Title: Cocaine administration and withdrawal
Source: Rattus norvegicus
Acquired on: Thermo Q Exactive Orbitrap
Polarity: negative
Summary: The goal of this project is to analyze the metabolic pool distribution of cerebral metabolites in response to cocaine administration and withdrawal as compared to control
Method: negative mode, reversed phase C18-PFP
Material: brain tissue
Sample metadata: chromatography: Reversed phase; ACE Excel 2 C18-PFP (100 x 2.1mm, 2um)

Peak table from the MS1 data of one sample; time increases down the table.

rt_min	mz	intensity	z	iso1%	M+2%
6.05	325.3	3.7e4	-	-	-
6.05	958.9	2.7e4	1	45	-
6.05	719.5	2.0e4	-	-	-
6.05	845.9	1.4e4	1	84	-
6.05	924.1	1.1e4	-	-	-
6.05	973.5	1.1e4	-	-	-
6.05	765.9	1.1e4	-	-	-
6.05	225.2	1.0e4	-	-	-
6.05	429.3	9.6e3	-	-	-
6.05	941.6	8.9e3	-	-	-
6.05	909.4	8.6e3	-	-	-
6.05	706.6	8.2e3	-	-	-
6.05	871.0	7.7e3	-	-	-
6.05	702.8	7.4e3	-	-	-
6.05	636.6	7.2e3	-	-	-
6.05	696.4	6.9e3	-	-	-
6.06	762.6	1.8e4	-	-	-
6.06	327.3	1.7e4	-	-	-
6.06	981.1	1.4e4	-	-	-
6.06	429.1	1.3e4	-	-	-
6.06	87.0	1.1e4	-	-	-
6.06	986.2	7.0e3	-	-	-
6.06	363.4	7.0e3	-	-	-
6.06	808.8	6.6e3	-	-	-
6.06	922.0	5.9e3	-	-	-
6.07	848.8	2.3e4	-	-	-
6.07	900.0	1.1e4	-	-	-
6.07	506.4	8.5e3	-	-	-
6.07	697.5	7.7e3	-	-	-
6.07	652.6	7.0e3	-	-	-
6.07	794.4	6.8e3	-	-	-
6.07	975.5	5.8e3	-	-	-
6.08	447.5	2.3e4	-	-	-
6.08	782.7	2.2e4	-	-	-
6.08	945.3	1.7e4	-	-	-
6.08	938.3	1.5e4	1	95	-
6.08	829.7	1.5e4	-	-	-
6.08	820.4	1.1e4	-	-	-
6.08	360.6	1.1e4	-	-	-
6.08	962.4	1.0e4	-	-	-
6.08	705.7	7.7e3	-	-	-
6.08	373.4	6.3e3	-	-	-
6.08	689.6	5.8e3	-	-	-
6.08	311.3	2.4e4	1	34	-
6.08	807.5	1.6e4	-	-	-
6.08	691.9	1.6e4	-	-	-
6.08	250.7	1.3e4	-	-	-
6.08	950.1	1.2e4	-	-	-
6.08	824.7	1.2e4	-	-	-
6.08	563.7	9.3e3	-	-	-
6.08	298.4	9.3e3	-	-	-
6.08	953.5	9.1e3	-	-	-
6.08	475.5	8.9e3	-	-	-
6.08	797.8	8.5e3	-	-	-
6.08	921.2	7.8e3	-	-	-
6.08	437.4	7.8e3	-	-	-
6.08	507.5	7.3e3	-	-	-
6.09	403.3	3.5e4	1	44	-
6.09	713.6	2.4e4	-	-	-
6.09	343.3	2.1e4	-	-	-
6.09	284.4	2.0e4	-	-	-
6.09	671.3	1.7e4	-	-	-
6.09	911.6	1.3e4	-	-	-
6.09	527.4	1.3e4	1	42	-
6.09	951.8	1.3e4	-	-	-
6.09	968.5	1.2e4	1	58	-
6.09	857.7	1.1e4	-	-	-
6.09	680.8	1.1e4	-	-	-
6.09	955.0	9.8e3	-	-	-
6.09	169.1	9.6e3	-	-	-
6.09	986.6	9.5e3	-	-	-
6.09	973.1	8.8e3	-	-	-
6.09	983.0	8.6e3	-	-	-
6.09	840.6	7.9e3	-	-	-
6.09	964.2	7.1e3	-	-	-
6.09	353.3	6.0e3	-	-	-
6.10	630.4	2.0e4	-	-	-
6.10	978.6	1.8e4	-	-	-
6.10	670.8	1.6e4	-	-	-
6.10	958.5	1.6e4	-	-	-
6.10	823.4	1.3e4	-	-	-
6.10	837.7	1.3e4	-	-	-
6.10	712.5	1.3e4	-	-	-
6.10	698.6	1.0e4	-	-	-
6.10	701.7	1.0e4	-	-	-
6.10	856.4	9.0e3	-	-	-
6.10	600.7	7.7e3	-	-	-
6.10	733.7	7.3e3	-	-	-
6.10	612.5	7.1e3	-	-	-
6.10	847.7	6.9e3	-	-	-
6.10	813.7	6.1e3	-	-	-
6.10	351.3	2.0e4	-	-	-
6.10	957.9	1.7e4	-	-	-
6.10	326.6	1.3e4	-	-	-
6.10	920.1	1.2e4	-	-	-
6.10	606.9	1.2e4	-	-	-
6.10	633.8	1.2e4	-	-	-
6.10	685.2	1.0e4	-	-	-
6.10	881.2	9.6e3	-	-	-
6.10	341.2	9.3e3	-	-	-
6.10	853.6	9.0e3	-	-	-
6.10	772.8	7.1e3	-	-	-
6.10	308.4	7.1e3	-	-	-
6.10	821.5	6.7e3	-	-	-
6.10	908.4	6.2e3	-	-	-
6.10	151.1	6.1e3	-	-	-
6.10	385.1	6.0e3	-	-	-
6.10	722.7	5.9e3	-	-	-
6.11	267.3	1.9e4	1	19	-
6.11	849.5	1.9e4	-	-	-
6.11	869.4	1.6e4	1	87	-
6.11	834.6	1.5e4	-	-	-
6.11	533.5	1.2e4	1	48	-
6.11	971.3	9.9e3	-	-	-
6.11	370.6	9.5e3	-	-	-
6.11	756.3	8.8e3	-	-	-
6.11	360.4	8.6e3	-	-	-
6.11	991.9	8.5e3	-	-	-
6.11	690.6	8.3e3	-	-	-
6.11	845.2	7.6e3	-	-	-
6.11	231.2	6.0e3	-	-	-
6.11	780.6	5.8e3	-	-	-
6.12	887.5	2.8e4	-	-	-
6.12	883.3	2.4e4	-	-	-
6.12	682.6	1.8e4	-	-	-
6.12	900.7	1.8e4	-	-	-
6.12	913.4	1.3e4	-	-	-
6.12	620.4	9.8e3	-	-	-
6.12	933.5	9.8e3	-	-	-
6.12	943.9	9.7e3	-	-	-
6.12	251.1	8.6e3	-	-	-
6.12	686.6	8.4e3	-	-	-
6.12	995.5	8.3e3	-	-	-
6.12	587.2	6.2e3	-	-	-
6.12	390.2	5.9e3	-	-	-
6.12	201.1	5.8e3	-	-	-
6.13	811.6	1.8e4	-	-	-
6.13	893.5	1.3e4	1	52	-
6.13	954.5	1.2e4	-	-	-
6.13	908.0	8.0e3	-	-	-
6.13	452.5	6.6e3	-	-	-
6.13	897.9	2.7e4	-	-	-
6.13	683.1	2.1e4	-	-	-
6.13	632.0	1.8e4	-	-	-
6.13	982.5	1.7e4	-	-	-
6.13	880.1	1.3e4	-	-	-
6.13	947.2	1.2e4	-	-	-
6.13	278.4	1.1e4	-	-	-
6.13	848.4	1.1e4	-	-	-
6.13	885.2	1.0e4	-	-	-
6.13	809.2	1.0e4	-	-	-
6.13	694.2	9.6e3	1	69	-
6.13	950.7	8.6e3	-	-	-
6.13	804.3	8.5e3	-	-	-
6.13	721.6	8.4e3	-	-	-
6.13	745.6	7.7e3	-	-	-
6.13	835.5	7.3e3	-	-	-
6.13	580.7	7.3e3	-	-	-
6.13	637.6	7.1e3	-	-	-
6.13	669.4	6.6e3	-	-	-
6.13	757.4	6.5e3	-	-	-
6.13	784.5	6.5e3	-	-	-
6.13	785.6	5.8e3	-	-	-
6.14	868.2	2.5e4	-	-	-
6.14	672.5	2.0e4	-	-	-
6.14	740.5	1.7e4	-	-	-
6.14	910.5	1.3e4	-	-	-
6.14	945.1	1.3e4	-	-	-
6.14	563.9	1.1e4	-	-	-
6.14	895.5	1.1e4	-	-	-
6.14	951.4	1.0e4	-	-	-
6.14	775.7	9.4e3	-	-	-
6.14	985.6	8.2e3	-	-	-
6.14	395.2	6.7e3	-	-	-
6.14	443.4	6.0e3	-	-	-
6.15	936.1	3.6e4	-	-	-
6.15	396.4	1.2e4	-	-	-
6.15	814.8	1.0e4	-	-	-
6.15	322.4	7.1e3	-	-	-
6.15	699.9	6.5e3	-	-	-
6.15	739.6	6.3e3	-	-	-
6.15	399.4	5.9e3	-	-	-
6.16	810.6	2.8e4	-	-	-
6.16	978.5	2.2e4	-	-	-
6.16	959.7	1.9e4	-	-	-
6.16	808.7	1.4e4	-	-	-
6.16	848.7	1.2e4	-	-	-
6.16	857.8	1.1e4	-	-	-
6.16	406.7	8.6e3	-	-	-
6.16	855.6	8.0e3	-	-	-
6.16	984.3	6.9e3	-	-	-
6.16	974.6	5.9e3	-	-	-
6.16	799.5	3.5e4	-	-	-
6.16	653.4	2.8e4	1	63	-
6.16	802.2	2.2e4	-	-	-
6.16	714.6	2.1e4	-	-	-
6.16	728.7	2.0e4	-	-	-
6.16	878.4	1.7e4	1	42	-
6.16	619.8	1.2e4	-	-	-
6.16	667.5	1.2e4	-	-	-
6.16	994.3	9.7e3	-	-	-
6.16	977.2	8.7e3	-	-	-
6.16	920.4	8.7e3	-	-	-
6.16	839.3	8.2e3	-	-	-
6.16	999.7	7.4e3	-	-	-
6.16	995.0	7.2e3	-	-	-
6.16	854.0	7.2e3	-	-	-
6.16	622.8	6.0e3	-	-	-
6.16	123.0	5.7e3	-	-	-
6.17	645.0	2.8e4	-	-	-
6.17	936.8	2.4e4	-	-	-
6.17	904.2	2.2e4	1	73	-
6.17	820.4	1.4e4	1	77	-
6.17	809.3	1.3e4	-	-	-
6.17	670.5	1.0e4	-	-	-
6.17	941.6	9.9e3	-	-	-
6.17	960.3	9.6e3	-	-	-
6.17	842.4	8.7e3	-	-	-
6.17	465.5	7.7e3	-	-	-
6.17	844.4	6.3e3	-	-	-
6.17	986.9	5.9e3	-	-	-
6.18	883.6	2.9e4	-	-	-
6.18	393.3	2.1e4	-	-	-
6.18	776.5	1.2e4	-	-	-
6.18	989.0	1.2e4	-	-	-
6.18	692.7	1.1e4	1	59	-
6.18	851.5	9.4e3	-	-	-
6.18	871.6	8.9e3	-	-	-
6.18	974.0	8.4e3	-	-	-
6.18	825.4	7.5e3	-	-	-
6.18	603.4	7.4e3	-	-	-
6.18	318.8	6.7e3	-	-	-
6.18	837.5	6.6e3	-	-	-
6.18	787.8	6.4e3	-	-	-
6.19	422.8	2.2e4	1	33	-
6.19	882.2	2.1e4	-	-	-
6.19	791.7	1.9e4	-	-	-
6.19	378.7	1.7e4	-	-	-
6.19	671.4	1.6e4	-	-	-
6.19	912.8	1.4e4	-	-	-
6.19	979.6	1.1e4	-	-	-
6.19	394.3	9.6e3	-	-	-
6.19	422.0	8.4e3	-	-	-
6.19	953.1	8.2e3	-	-	-
6.19	287.3	8.0e3	-	-	-
6.19	861.5	3.9e4	-	-	-
6.19	809.9	1.4e4	-	-	-
6.19	911.8	1.4e4	-	-	-
6.19	896.1	1.1e4	-	-	-
6.19	892.2	1.0e4	-	-	-
6.19	973.5	1.0e4	-	-	-
6.19	957.5	8.8e3	-	-	-
6.19	730.8	7.1e3	-	-	-
6.19	557.9	7.0e3	-	-	-
6.19	302.3	6.9e3	-	-	-
6.19	728.0	6.8e3	-	-	-
6.19	584.0	6.0e3	-	-	-
6.19	684.2	5.9e3	-	-	-
6.19	669.8	5.7e3	-	-	-
6.20	897.2	2.8e4	-	-	-
6.20	885.5	2.2e4	-	-	-
6.20	884.4	2.2e4	-	-	-
6.20	799.3	1.7e4	-	-	-
6.20	946.1	1.2e4	-	-	-
6.20	992.8	1.1e4	1	92	-
6.20	962.3	1.1e4	-	-	-
6.20	626.7	9.9e3	-	-	-
6.20	937.3	8.8e3	-	-	-
6.20	969.9	8.8e3	-	-	-
6.20	685.3	8.4e3	-	-	-
6.20	523.4	7.8e3	-	-	-
6.20	522.5	6.4e3	-	-	-
6.20	688.6	6.4e3	-	-	-
6.20	880.4	6.2e3	-	-	-
6.20	975.1	5.8e3	-	-	-
6.21	915.1	1.9e4	-	-	-
6.21	944.3	1.5e4	-	-	-
6.21	943.1	1.3e4	-	-	-
6.21	758.6	9.9e3	-	-	-
6.21	392.2	9.3e3	-	-	-
6.21	909.7	9.1e3	-	-	-
6.21	820.9	8.3e3	-	-	-
6.21	597.4	8.2e3	-	-	-
6.21	992.3	7.6e3	-	-	-
6.21	815.9	6.2e3	-	-	-
6.22	896.7	2.7e4	-	-	-
6.22	914.6	2.0e4	-	-	-
6.22	793.3	1.6e4	-	-	-
6.22	939.3	1.4e4	-	-	-
6.22	942.6	1.0e4	-	-	-
6.22	872.8	9.5e3	-	-	-
6.22	583.5	9.0e3	-	-	-
6.22	993.4	8.9e3	-	-	-
6.22	582.3	8.7e3	-	-	-
6.22	812.6	8.6e3	-	-	-
6.22	563.5	6.4e3	-	-	-
6.22	830.2	6.1e3	-	-	-
6.22	778.4	2.7e4	1	66	-
6.22	899.0	2.0e4	-	-	-
6.22	441.5	1.6e4	1	38	-
6.22	821.8	1.3e4	-	-	-
6.22	425.3	1.2e4	-	-	-
6.22	652.8	1.2e4	-	-	-
6.22	886.3	1.2e4	-	-	-
6.22	938.3	1.2e4	-	-	-
6.22	738.5	1.1e4	-	-	-
6.22	633.7	1.1e4	-	-	-
6.22	922.4	1.0e4	1	79	-
6.22	892.7	8.4e3	-	-	-
6.22	813.7	8.2e3	-	-	-
6.22	950.9	8.2e3	-	-	-
6.22	932.5	7.6e3	-	-	-
6.23	898.3	2.1e4	-	-	-
6.23	806.1	1.7e4	1	63	-
6.23	634.0	1.5e4	1	65	-
6.23	886.6	1.3e4	-	-	-
6.23	912.4	1.2e4	-	-	-
6.23	830.9	1.0e4	-	-	-
6.23	621.3	9.4e3	1	35	-
6.23	816.3	9.0e3	-	-	-
6.23	796.3	8.5e3	-	-	-
6.23	682.3	8.1e3	-	-	-
6.23	933.6	7.8e3	-	-	-
6.23	986.2	7.0e3	1	92	-
6.23	315.3	6.5e3	-	-	-
6.23	971.8	6.4e3	-	-	-
6.24	792.2	3.3e4	-	-	-
6.24	884.2	2.5e4	-	-	-
6.24	282.4	2.2e4	-	-	-
6.24	959.0	2.1e4	-	-	-
6.24	980.1	1.8e4	1	94	-
6.24	967.3	1.7e4	1	47	-
6.24	398.2	1.2e4	-	-	-
6.24	919.5	1.1e4	1	76	-
6.24	858.6	1.1e4	-	-	-
6.24	620.3	1.0e4	-	-	-
6.24	997.3	9.8e3	-	-	-
6.24	971.3	9.3e3	-	-	-
6.24	964.4	8.5e3	-	-	-
6.24	539.6	8.2e3	-	-	-
6.24	818.8	7.4e3	-	-	-
6.24	666.8	6.6e3	-	-	-
6.24	381.5	6.5e3	-	-	-
6.24	803.2	6.4e3	-	-	-
6.24	960.8	6.4e3	-	-	-
6.24	999.2	6.1e3	-	-	-
6.25	398.8	2.3e4	-	-	-
6.25	651.4	1.7e4	-	-	-
6.25	989.7	1.5e4	1	55	-
6.25	950.5	1.1e4	-	-	-
6.25	827.1	1.0e4	-	-	-
6.25	372.9	9.8e3	-	-	-
6.25	994.8	9.7e3	-	-	-
6.25	348.4	8.6e3	-	-	-
6.25	392.8	8.3e3	-	-	-
6.25	907.1	8.0e3	1	91	-
6.25	940.2	7.6e3	-	-	-
6.25	397.3	6.5e3	-	-	-
6.25	881.2	6.4e3	-	-	-
6.25	841.8	6.0e3	-	-	-
6.25	151.1	5.9e3	-	-	-
6.25	981.6	2.0e4	-	-	-
6.25	905.2	1.8e4	-	-	-
6.25	354.9	1.7e4	-	-	-
6.25	987.9	1.4e4	-	-	-
6.25	167.0	1.0e4	1	16	-
6.25	372.7	9.9e3	-	-	-
6.25	399.4	9.4e3	-	-	-
6.25	853.6	8.6e3	-	-	-
6.25	983.9	8.3e3	-	-	-
6.25	949.2	7.6e3	-	-	-
6.25	928.7	6.5e3	-	-	-
6.25	937.9	6.1e3	-	-	-
6.25	328.9	6.1e3	-	-	-
6.25	781.9	6.0e3	-	-	-
6.25	688.9	5.9e3	-	-	-
6.26	334.7	2.8e4	-	-	-
6.26	286.8	9.4e3	-	-	-
6.26	264.8	8.7e3	-	-	-
6.26	710.7	6.0e3	-	-	-
6.26	312.7	5.9e3	-	-	-
6.26	788.9	5.9e3	-	-	-
6.27	356.7	3.0e4	-	-	-
6.27	440.6	2.7e4	-	-	-
6.27	228.8	1.7e4	-	-	-
6.27	824.7	1.7e4	-	-	-
6.27	506.9	1.6e4	1	17	-
6.27	185.0	1.5e4	-	-	-
6.27	930.7	1.4e4	-	-	-
6.27	334.2	8.6e3	-	-	-
6.27	264.4	8.0e3	-	-	-
6.27	206.5	7.8e3	-	-	-
6.27	356.0	7.2e3	-	-	-
6.27	696.8	6.9e3	-	-	-
6.27	927.3	6.8e3	-	-	-
6.27	498.7	6.2e3	1	44	-
6.27	520.7	6.0e3	-	-	-
6.28	484.6	3.4e4	-	-	-
6.28	250.7	2.3e4	-	-	-
6.28	272.9	2.0e4	-	-	-
